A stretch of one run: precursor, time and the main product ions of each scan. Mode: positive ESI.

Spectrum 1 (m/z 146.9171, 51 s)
59.051 (35); 75.011 (35); 87.908 (35); 102.926 (108); 103.015 (35); 116.076 (35); 129.078 (35); 130.067 (35); 130.088 (35); 146.918 (1000)

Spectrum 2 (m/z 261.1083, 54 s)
57.073 (46); 179.045 (46); 191.089 (46); 197.071 (46); 200.969 (93); 219.924 (144); 261.104 (861); 261.111 (1000)

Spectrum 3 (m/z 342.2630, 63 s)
59.063 (39); 284.202 (78); 301.144 (78); 325.229 (78); 342.260 (1000)

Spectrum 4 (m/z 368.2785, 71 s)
58.068 (54); 59.062 (54); 85.035 (54); 131.066 (54); 139.112 (54); 145.188 (54); 179.132 (54); 180.961 (54); 368.278 (1000); 368.283 (668)

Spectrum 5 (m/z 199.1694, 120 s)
54.987 (49); 98.970 (98); 98.975 (201); 98.982 (98); 111.119 (98); 157.093 (98); 157.972 (98); 158.010 (603); 158.013 (1000); 199.166 (250)

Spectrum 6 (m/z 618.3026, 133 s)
104.104 (52); 302.891 (52); 319.196 (52); 372.237 (52); 534.589 (52); 542.339 (52); 616.374 (103); 618.295 (1000); 618.302 (366); 618.309 (526)

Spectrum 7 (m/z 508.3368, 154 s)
88.114 (17); 104.104 (17); 184.067 (34); 342.947 (17); 378.904 (17); 425.229 (34); 490.352 (34); 491.385 (36); 508.335 (1000); 508.341 (945)

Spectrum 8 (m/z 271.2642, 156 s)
57.073 (70); 117.110 (70); 130.056 (70); 142.049 (70); 147.081 (70); 147.115 (70); 156.078 (70); 159.142 (70); 271.260 (1000); 271.267 (643)

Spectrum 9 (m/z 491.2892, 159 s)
59.069 (47); 379.143 (47); 408.983 (47); 433.257 (47); 435.227 (145); 435.236 (145); 491.290 (813); 491.296 (1000)

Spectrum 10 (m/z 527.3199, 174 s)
104.106 (107); 495.343 (107); 498.341 (141); 510.306 (283); 510.316 (386); 510.322 (245); 510.332 (245); 510.408 (107); 527.317 (1000); 527.324 (714)

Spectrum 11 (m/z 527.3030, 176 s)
104.107 (98); 510.294 (152); 510.310 (348); 510.320 (250); 510.329 (201); 510.406 (98); 519.315 (98); 527.302 (451); 527.308 (1000)

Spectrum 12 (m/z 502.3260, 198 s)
104.111 (49); 133.087 (49); 165.041 (49); 441.213 (49); 443.260 (49); 444.195 (49); 461.167 (49); 461.236 (49); 502.321 (1000); 502.331 (750)

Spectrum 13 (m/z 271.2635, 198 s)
60.064 (54); 99.053 (54); 159.151 (54); 163.143 (54); 164.114 (54); 165.096 (54); 171.102 (54); 186.116 (54); 271.261 (777); 271.265 (1000)

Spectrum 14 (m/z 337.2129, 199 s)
59.063 (1000); 295.202 (81); 337.211 (786)

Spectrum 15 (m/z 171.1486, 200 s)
55.058 (38); 72.042 (75); 89.070 (117); 89.072 (117); 171.148 (1000); 171.152 (575)

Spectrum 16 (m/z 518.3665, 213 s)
159.061 (263); 159.065 (366); 381.281 (263); 381.298 (263); 381.306 (160); 441.311 (263); 441.317 (211); 441.326 (160); 518.363 (1000); 518.370 (577)

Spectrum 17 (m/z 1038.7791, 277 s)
543.648 (47); 790.731 (47); 810.649 (47); 852.810 (47); 869.111 (47); 886.248 (47); 914.764 (47); 1038.770 (1000); 1038.780 (886); 1038.789 (939)

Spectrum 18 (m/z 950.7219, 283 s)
321.948 (51); 706.762 (51); 837.487 (51); 845.068 (51); 857.832 (51); 858.010 (51); 859.538 (51); 862.726 (51); 950.717 (944); 950.730 (1000)

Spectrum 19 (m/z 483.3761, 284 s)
59.062 (98); 340.210 (152); 474.851 (152); 474.857 (250); 474.866 (652); 475.359 (98); 483.371 (853); 483.380 (1000)

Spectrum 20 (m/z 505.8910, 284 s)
85.116 (54); 371.237 (109); 497.365 (109); 497.378 (386); 497.384 (332); 497.390 (277); 503.297 (54); 505.887 (946); 505.897 (1000)

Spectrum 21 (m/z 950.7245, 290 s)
133.089 (32); 162.122 (32); 826.668 (32); 831.260 (32); 836.650 (32); 846.705 (32); 888.788 (64); 947.715 (64); 950.714 (1000); 950.727 (699)

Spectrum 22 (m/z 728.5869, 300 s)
105.112 (23); 711.562 (73); 726.310 (49); 728.578 (774); 728.585 (1000); 728.593 (878)

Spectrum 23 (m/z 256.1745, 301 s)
60.088 (54); 84.081 (109); 89.060 (109); 127.089 (109); 133.083 (109); 195.969 (109); 239.140 (277); 239.148 (1000); 239.155 (554); 256.171 (332)

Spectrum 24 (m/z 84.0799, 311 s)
84.044 (51); 84.054 (102); 84.080 (842); 84.084 (1000); 84.088 (316)

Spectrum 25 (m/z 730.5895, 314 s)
107.972 (25); 381.311 (25); 476.977 (25); 607.928 (25); 665.315 (25); 668.793 (25); 668.848 (25); 668.957 (25); 730.582 (1000); 730.593 (463)

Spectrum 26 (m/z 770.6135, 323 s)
475.100 (39); 708.871 (78); 770.603 (1000); 770.615 (961)

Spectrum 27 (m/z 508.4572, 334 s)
89.057 (34); 491.406 (107); 491.415 (210); 491.422 (317); 491.428 (352); 491.437 (352); 491.450 (141); 508.455 (1000)

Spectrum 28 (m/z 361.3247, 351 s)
59.062 (44); 129.015 (44); 163.078 (44); 185.080 (44); 217.010 (44); 220.100 (44); 234.837 (44); 236.173 (44); 361.324 (1000); 361.329 (725)

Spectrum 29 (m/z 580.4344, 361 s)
86.104 (56); 302.150 (112); 580.431 (1000); 580.441 (994)

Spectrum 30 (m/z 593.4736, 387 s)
584.920 (114); 584.930 (177); 593.466 (703); 593.476 (1000)

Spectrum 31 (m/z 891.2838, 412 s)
59.059 (44); 891.281 (1000); 891.289 (685)

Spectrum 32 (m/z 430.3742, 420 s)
59.068 (44); 88.111 (44); 165.090 (182); 189.129 (44); 193.161 (44); 234.171 (44); 276.202 (44); 290.230 (44); 430.374 (818); 430.380 (1000)

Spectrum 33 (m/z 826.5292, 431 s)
374.945 (29); 764.919 (59); 782.877 (59); 826.520 (577); 826.532 (1000); 826.541 (959)

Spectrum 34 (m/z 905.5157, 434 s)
804.543 (166); 905.508 (1000); 905.525 (615)

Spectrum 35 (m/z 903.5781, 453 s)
626.506 (656); 626.520 (816); 886.538 (488); 903.577 (912); 903.589 (1000)

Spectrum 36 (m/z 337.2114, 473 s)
58.909 (93); 59.062 (1000); 279.085 (137); 337.208 (774); 337.216 (739)

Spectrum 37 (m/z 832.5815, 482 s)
572.544 (122); 832.573 (651); 832.594 (1000)

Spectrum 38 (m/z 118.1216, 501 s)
58.060 (68); 58.069 (68); 59.078 (68); 76.050 (68); 86.095 (241); 86.098 (241); 86.100 (241); 100.113 (68); 118.120 (878); 118.123 (1000)

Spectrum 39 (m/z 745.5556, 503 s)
59.068 (57); 745.547 (1000); 745.562 (819)

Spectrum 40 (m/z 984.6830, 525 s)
178.116 (45); 828.520 (89); 984.677 (688); 984.686 (1000)

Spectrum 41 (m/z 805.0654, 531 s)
706.512 (1000)

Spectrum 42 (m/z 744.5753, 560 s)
88.115 (46); 655.496 (46); 662.456 (46); 727.597 (46); 733.111 (46); 738.803 (46); 741.948 (46); 744.567 (1000); 744.578 (378); 744.586 (516)

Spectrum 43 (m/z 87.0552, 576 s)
59.047 (43); 59.054 (177); 59.060 (87); 59.067 (43); 69.032 (43); 70.032 (43); 72.069 (43); 87.055 (1000); 87.057 (810)

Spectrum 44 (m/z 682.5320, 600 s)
104.102 (40); 337.261 (81); 337.271 (247); 337.276 (166); 337.284 (125); 665.492 (81); 665.525 (125); 682.530 (583); 682.541 (1000)

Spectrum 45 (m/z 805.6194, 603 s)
747.535 (263); 747.554 (747); 747.562 (691); 747.570 (747); 747.578 (691); 747.585 (588); 805.620 (1000)

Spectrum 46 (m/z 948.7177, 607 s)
796.557 (166); 917.649 (107); 948.711 (663); 948.724 (1000)

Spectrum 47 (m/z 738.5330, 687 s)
361.265 (107); 378.249 (35); 484.284 (35); 531.013 (35); 597.469 (35); 597.521 (69); 686.331 (35); 738.523 (1000); 738.535 (789); 738.542 (571)

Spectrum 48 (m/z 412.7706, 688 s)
59.065 (52); 319.188 (474); 319.198 (474); 319.203 (314); 319.211 (211); 412.771 (1000)

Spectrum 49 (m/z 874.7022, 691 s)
786.590 (152); 786.602 (250); 787.573 (348); 787.592 (1000); 787.600 (750); 787.608 (652); 787.620 (500); 787.632 (250); 874.699 (348); 874.707 (500)

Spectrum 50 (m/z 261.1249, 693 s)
114.062 (41); 131.109 (41); 179.121 (41); 200.969 (81); 201.023 (41); 201.049 (41); 201.065 (41); 201.110 (41); 244.213 (81); 261.125 (1000)

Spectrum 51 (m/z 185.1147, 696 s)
81.043 (47); 81.071 (47); 84.081 (93); 126.089 (93); 185.111 (477); 185.115 (1000)

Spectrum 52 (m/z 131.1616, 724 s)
57.893 (47); 69.041 (47); 72.042 (47); 74.106 (47); 75.103 (47); 86.098 (47); 87.081 (47); 89.034 (47); 131.161 (1000); 131.164 (523)

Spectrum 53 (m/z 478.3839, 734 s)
59.063 (81); 88.108 (167); 88.112 (663); 88.116 (333); 461.127 (81); 478.379 (715); 478.388 (1000)

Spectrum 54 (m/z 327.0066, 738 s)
98.983 (206); 174.988 (277); 174.994 (345); 250.990 (240); 250.996 (416); 251.001 (449); 327.003 (723); 327.008 (1000)

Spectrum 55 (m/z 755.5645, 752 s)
190.172 (42); 294.324 (42); 393.300 (85); 394.318 (42); 395.306 (42); 477.434 (42); 486.279 (42); 613.566 (42); 755.557 (1000); 755.572 (784)

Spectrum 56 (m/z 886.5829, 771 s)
692.147 (49); 789.599 (98); 789.635 (201); 808.650 (49); 886.584 (1000); 886.592 (750)

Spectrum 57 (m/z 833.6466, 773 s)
184.068 (43); 833.636 (862); 833.648 (1000); 833.656 (810)

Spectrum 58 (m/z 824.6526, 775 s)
184.070 (108); 824.654 (1000)

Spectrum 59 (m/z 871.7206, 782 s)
813.633 (265); 813.645 (400); 813.653 (404); 813.673 (982); 813.681 (448); 813.697 (265); 871.709 (1000); 871.730 (539)

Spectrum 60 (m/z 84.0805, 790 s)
84.028 (51); 84.044 (107); 84.050 (51); 84.080 (1000); 84.083 (633); 84.087 (265)

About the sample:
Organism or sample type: Homo sapiens
Preparation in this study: Plasma lipid extraction; UPLC (ACQUITY H-Class) coupled to TripleTOF 5600 mass spectrometer.
Material: plasma
Clinical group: cervical intraepithelial neoplasia grade 2/3
Data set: Comparable plasma lipid changes in patients with high-grade cervical intraepithelial neoplasia and patients with cervical cancer
Repository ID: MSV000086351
